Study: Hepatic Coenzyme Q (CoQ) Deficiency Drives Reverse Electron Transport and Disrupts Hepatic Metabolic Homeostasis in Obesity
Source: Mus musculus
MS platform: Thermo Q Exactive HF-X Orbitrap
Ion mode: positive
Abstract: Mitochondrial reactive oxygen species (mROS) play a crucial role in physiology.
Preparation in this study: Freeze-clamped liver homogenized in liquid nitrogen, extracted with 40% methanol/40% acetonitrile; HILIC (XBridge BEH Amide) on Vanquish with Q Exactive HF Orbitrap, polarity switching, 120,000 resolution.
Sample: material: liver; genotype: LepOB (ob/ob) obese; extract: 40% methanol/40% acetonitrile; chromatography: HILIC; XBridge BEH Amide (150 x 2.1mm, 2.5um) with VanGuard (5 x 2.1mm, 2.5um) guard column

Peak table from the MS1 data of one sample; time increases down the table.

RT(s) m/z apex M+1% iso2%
176 377.024 6.4e4 - -
176 383.041 6.1e4 - -
176 224.997 6.0e4 - -
176 142.983 5.1e4 - -
176 238.025 3.9e4 - -
176 275.030 3.3e4 - -
176 359.124 2.4e4 - -
176 288.087 1.6e4 - -
177 236.991 5.8e4 - -
177 302.963 3.5e4 - -
177 361.004 3.1e4 - -
177 342.955 2.5e4 - -
177 308.979 2.2e4 - -
177 310.165 1.7e4 - -
177 318.994 1.4e4 - -
178 146.027 3.2e4 - -
180 112.051 4.5e4 - -
180 181.974 2.1e4 - -
181 286.918 6.1e4 - -
181 259.907 2.6e4 - -
181 261.905 2.4e4 - -
181 182.026 2.1e4 - -
181 139.972 1.8e4 - -
181 217.048 1.5e4 - -
183 210.134 6.5e4 - -
183 232.116 2.0e4 - -
184 288.916 6.0e4 - -
184 384.977 2.2e4 - -
184 460.963 2.1e4 - -
184 416.111 1.8e4 - -
185 198.951 1.4e4 - -
187 286.943 8.2e4 - -
187 320.918 3.8e4 - -
187 171.960 1.8e4 - -
187 263.977 1.5e4 - -
187 368.841 1.3e4 - -
188 96.958 6.0e4 - -
188 187.012 3.8e4 - -
188 173.042 2.1e4 - -
188 130.933 1.8e4 - -
188 232.170 1.5e4 - -
188 212.936 1.4e4 - -
189 202.922 1.3e5 - -
189 268.893 6.2e4 - -
189 302.196 5.1e4 - -
189 274.910 3.6e4 - -
189 247.004 3.4e4 - -
189 402.921 2.8e4 - -
189 102.103 2.1e4 - -
189 250.949 1.8e4 - -
189 392.907 1.7e4 - -
189 178.961 1.6e4 - -
189 236.897 1.6e4 - -
189 275.919 1.4e4 - -
191 204.940 1.5e5 - -
191 268.998 1.4e5 8 -
191 226.988 4.5e4 - -
191 374.858 2.6e4 - -
191 266.975 2.3e4 - -
191 137.984 2.1e4 - -
191 434.812 1.8e4 - -
191 426.883 1.7e4 - -
191 321.952 1.3e4 - -
192 278.908 2.6e4 - -
192 132.102 2.4e4 - -
192 172.944 1.9e4 - -
192 302.869 1.5e4 - -
192 410.851 1.4e4 - -
193 276.940 8.0e4 - -
193 296.957 7.2e4 - -
193 310.904 5.5e4 - -
193 326.935 4.1e4 - -
193 344.880 2.6e4 - -
193 278.938 2.0e4 - -
193 280.926 1.9e4 - -
193 133.080 1.3e4 - -
195 192.888 4.3e4 - -
195 213.970 2.5e4 - -
195 386.890 2.4e4 - -
195 156.979 2.4e4 - -
195 238.915 2.2e4 - -
195 280.954 2.2e4 - -
196 338.968 1.5e5 - -
196 302.974 1.1e5 - -
196 420.971 6.6e4 - -
196 179.995 5.2e4 - -
196 362.929 4.6e4 - -
196 368.946 3.8e4 - -
196 164.057 2.7e4 - -
196 281.952 2.6e4 - -
196 145.014 2.6e4 - -
196 334.865 2.6e4 - -
196 223.009 2.3e4 - -
196 140.032 2.2e4 - -
196 227.035 2.2e4 - -
196 102.034 1.9e4 - -
196 345.988 1.9e4 - -
196 166.054 1.8e4 - -
196 144.033 1.7e4 - -
198 244.932 1.1e5 - -
198 162.929 7.7e4 - -
198 177.102 6.0e4 - -
198 378.960 4.1e4 - -
198 263.135 3.5e4 - -
198 222.055 2.3e4 - -
198 203.035 2.3e4 - -
198 292.960 1.6e4 - -
198 307.161 1.4e4 - -
199 267.968 1.2e5 - -
199 269.966 1.0e5 - -
199 307.044 7.3e4 - -
199 269.088 5.8e4 - -
199 426.988 4.2e4 - -
199 365.157 3.9e4 - -
199 327.141 2.9e4 - -
199 313.052 2.6e4 - -
199 184.971 2.5e4 - -
199 308.886 2.2e4 - -
199 409.183 1.7e4 - -
199 204.994 1.6e4 - -
200 350.896 2.8e4 - -
200 502.974 2.0e4 - -
200 299.970 1.8e4 - -
200 111.040 1.6e4 - -
200 380.956 1.3e4 - -
202 160.133 5.3e4 - -
202 255.981 4.4e4 - -
202 139.972 2.4e4 - -
202 271.964 2.4e4 - -
202 444.932 1.7e4 - -
202 164.991 1.6e4 - -
202 204.016 1.4e4 - -
202 241.156 1.4e4 - -
203 214.954 2.8e4 - -
203 102.128 2.7e4 - -
203 420.332 2.2e4 - -
203 99.979 1.9e4 - -
203 146.118 1.8e4 - -
203 318.900 1.6e4 - -
203 122.980 1.5e4 - -
204 297.202 4.9e4 - -
204 141.998 4.7e4 - -
204 253.176 3.7e4 - -
204 241.050 2.9e4 - -
204 290.914 2.8e4 - -
204 161.165 2.1e4 - -
204 180.033 2.1e4 - -
204 219.112 1.7e4 - -
204 199.949 1.6e4 - -
204 195.018 1.6e4 - -
204 235.077 1.5e4 - -
206 164.007 1.1e5 - -
206 250.941 9.1e4 - -
206 430.127 4.8e4 - -
206 326.968 2.6e4 - -
206 450.981 2.4e4 - -
206 195.063 2.4e4 - -
206 115.087 1.9e4 - -
206 398.956 1.3e4 - -
207 254.136 1.1e5 14 -
207 232.971 6.4e4 - -
207 374.995 5.8e4 - -
207 190.961 4.0e4 - -
207 332.985 3.9e4 - -
207 120.982 3.7e4 - -
207 208.971 3.6e4 - -
207 138.993 3.2e4 - -
207 85.029 2.1e4 - -
207 183.033 1.7e4 - -
207 480.992 1.7e4 - -
207 350.838 1.6e4 - -
207 140.991 1.6e4 - -
207 256.999 1.6e4 - -
207 316.002 1.4e4 - -
209 233.079 1.5e5 - -
209 156.985 6.0e4 - -
209 280.992 5.9e4 - -
209 377.849 3.9e4 - -
209 280.960 3.4e4 - -
209 195.012 3.2e4 - -
209 398.989 3.0e4 - -
209 210.005 2.9e4 - -
209 405.006 2.8e4 - -
209 352.981 2.7e4 - -
209 156.113 2.6e4 - -
209 379.847 2.4e4 - -
209 182.026 2.4e4 - -
209 435.016 2.3e4 - -
209 375.851 2.1e4 - -
209 456.998 1.9e4 - -
209 170.129 1.8e4 - -
209 362.995 1.8e4 - -
209 329.006 1.6e4 - -
209 130.087 1.4e4 - -
209 348.840 1.4e4 - -
210 229.000 1.6e5 - -
210 323.003 1.2e5 - -
210 170.013 1.0e5 - -
210 252.016 9.9e4 - -
210 189.007 7.6e4 - -
210 241.000 7.5e4 - -
210 188.023 6.9e4 - -
210 250.982 6.6e4 - -
210 168.979 5.9e4 - -
210 259.010 5.0e4 - -
210 247.017 4.8e4 - -
210 353.013 4.7e4 - -
210 282.026 4.4e4 - -
210 326.844 3.8e4 - -
210 215.969 2.7e4 - -
210 372.319 2.5e4 - -
210 286.975 2.4e4 - -
210 299.009 2.2e4 - -
210 207.018 2.2e4 - -
210 346.964 2.0e4 - -
210 428.999 2.0e4 - -
210 287.009 1.9e4 - -
210 184.028 1.7e4 - -
210 474.943 1.6e4 - -
210 150.977 1.6e4 - -
210 316.986 1.6e4 - -
211 322.847 5.8e4 - -
211 225.005 5.1e4 - -
211 217.006 5.0e4 - -
211 152.949 4.7e4 - -
211 152.071 4.0e4 - -
211 203.023 3.1e4 - -
211 230.034 2.6e4 - -
211 386.989 2.6e4 - -
211 328.002 2.6e4 - -
211 356.978 2.6e4 - -
211 337.018 2.4e4 - -
211 261.032 2.3e4 - -
211 186.989 2.2e4 - -
211 243.015 2.2e4 - -
211 254.938 2.0e4 - -
211 240.967 1.9e4 - -
211 166.086 1.7e4 - -
211 255.015 1.6e4 - -
211 295.008 1.6e4 - -
211 182.994 1.6e4 - -
211 314.147 1.5e4 - -
211 330.137 1.5e4 - -
211 305.942 1.5e4 - -
211 104.071 1.5e4 - -
211 196.145 1.4e4 - -
213 277.105 1.7e5 - -
213 324.846 8.9e4 - -
213 307.008 2.9e4 - -
213 231.022 1.8e4 - -
213 234.950 1.6e4 - -
214 321.131 8.1e4 18 -
214 368.978 3.8e4 - -
214 316.953 3.1e4 - -
214 392.288 2.7e4 - -
214 228.962 2.1e4 - -
214 346.931 2.0e4 - -
214 341.872 2.0e4 - -
217 252.940 7.7e4 - -
218 214.954 2.8e4 - -
218 278.108 2.0e4 - -
218 319.136 1.5e4 - -
218 351.002 1.5e4 - -
218 163.012 1.4e4 - -
219 420.971 6.5e4 17 -
219 416.111 3.6e4 - -
219 213.970 2.3e4 - -
219 120.967 1.7e4 - -
219 394.213 1.5e4 - -
221 268.998 1.7e5 - -
221 338.968 1.5e5 11 -
221 302.974 1.2e5 - -
221 286.943 7.3e4 - -
221 273.167 2.2e4 - -
221 502.974 2.1e4 - -
221 181.974 2.0e4 - -
221 154.947 2.0e4 - -
221 263.977 1.9e4 - -
221 234.082 1.8e4 - -
222 112.051 5.3e4 - -
222 426.988 4.5e4 - -
222 378.960 3.7e4 - -
222 204.058 3.4e4 - -
222 320.918 3.3e4 - -
222 266.075 2.8e4 - -
222 244.093 1.7e4 - -
222 299.970 1.6e4 - -
222 303.065 1.5e4 - -
222 202.994 1.5e4 - -
222 325.047 1.4e4 - -
223 249.061 3.9e4 - -
223 280.926 2.0e4 - -
223 198.951 1.8e4 - -
223 146.060 1.6e4 - -
225 368.946 3.4e4 - -
225 146.118 2.9e4 - -
225 144.950 2.8e4 - -
225 460.963 1.7e4 - -
225 270.002 1.5e4 - -
225 298.936 1.4e4 - -
225 80.989 1.4e4 - -
226 145.979 5.6e4 - -
226 236.916 4.3e4 - -
226 139.988 3.1e4 - -
226 344.880 2.4e4 - -
226 238.915 2.2e4 - -
226 444.932 2.1e4 - -
226 275.110 2.0e4 - -
226 282.950 1.3e4 - -
228 193.131 3.0e4 - -
228 280.954 2.6e4 - -
228 266.975 2.0e4 - -
229 242.100 1.0e5 - -
229 185.959 8.1e4 - -
229 105.996 3.7e4 - -
229 368.039 3.1e4 - -
229 276.181 3.1e4 - -
229 245.060 3.0e4 - -
229 149.060 2.9e4 - -
229 247.004 2.8e4 - -
229 250.043 2.7e4 - -
229 220.895 2.3e4 - -
229 264.082 2.1e4 - -
229 122.970 1.8e4 - -
230 286.036 7.0e4 - -
230 103.055 6.6e4 - -
230 264.054 6.4e4 - -
230 176.128 4.0e4 - -
230 244.026 2.7e4 - -
230 326.029 2.3e4 - -
230 345.988 2.2e4 - -
230 349.990 2.0e4 - -
230 292.053 2.0e4 - -
230 140.033 1.9e4 - -
230 292.960 1.9e4 - -
230 217.163 1.8e4 - -
230 316.014 1.7e4 - -
230 274.891 1.5e4 - -
230 298.953 1.4e4 - -
232 194.886 4.1e4 - -
232 175.985 3.8e4 - -
232 171.993 3.0e4 - -
232 350.896 2.9e4 - -
232 145.014 2.8e4 - -
232 434.812 1.5e4 - -
232 307.161 1.4e4 - -
233 237.911 1.7e5 - -
233 131.962 1.6e5 - -
233 244.932 1.1e5 - -
233 133.960 7.7e4 - -
233 263.985 6.4e4 - -
233 310.904 5.4e4 - -
233 326.935 4.3e4 - -
233 255.981 3.9e4 - -
233 250.949 2.4e4 - -
233 384.977 1.8e4 - -
233 276.890 1.7e4 - -
233 380.956 1.7e4 - -
233 199.949 1.5e4 - -
233 462.959 1.4e4 - -
235 204.940 1.4e5 - -
235 226.988 5.2e4 - -
235 265.887 4.7e4 - -
235 187.957 3.9e4 - -
235 386.890 2.6e4 - -
235 222.893 2.4e4 - -
235 172.944 1.7e4 - -
235 130.933 1.6e4 - -
235 162.969 1.5e4 - -
235 408.938 1.5e4 - -
236 296.957 6.0e4 - -
236 362.929 4.3e4 - -
236 281.952 2.5e4 - -
236 278.908 2.5e4 - -
236 278.956 2.0e4 - -
236 402.921 1.9e4 - -
236 392.907 1.9e4 - -
236 202.969 1.9e4 - -
236 177.981 1.7e4 - -
236 410.851 1.4e4 - -
237 219.109 5.9e4 - -
237 147.978 3.2e4 - -
237 416.111 2.8e4 - -
237 140.997 2.6e4 - -
237 304.970 1.9e4 - -
237 159.113 1.4e4 - -
239 284.099 2.4e4 - -
239 356.818 1.6e4 - -
240 152.057 3.2e4 - -
240 416.058 2.0e4 - -
240 410.041 1.8e4 - -
241 230.070 1.4e5 - -
241 252.052 9.3e4 - -
241 334.055 8.7e4 - -
241 292.044 6.5e4 - -
241 258.069 5.8e4 - -
241 271.097 5.5e4 - -
241 270.062 5.1e4 - -
241 316.006 3.9e4 - -
241 248.081 3.3e4 - -
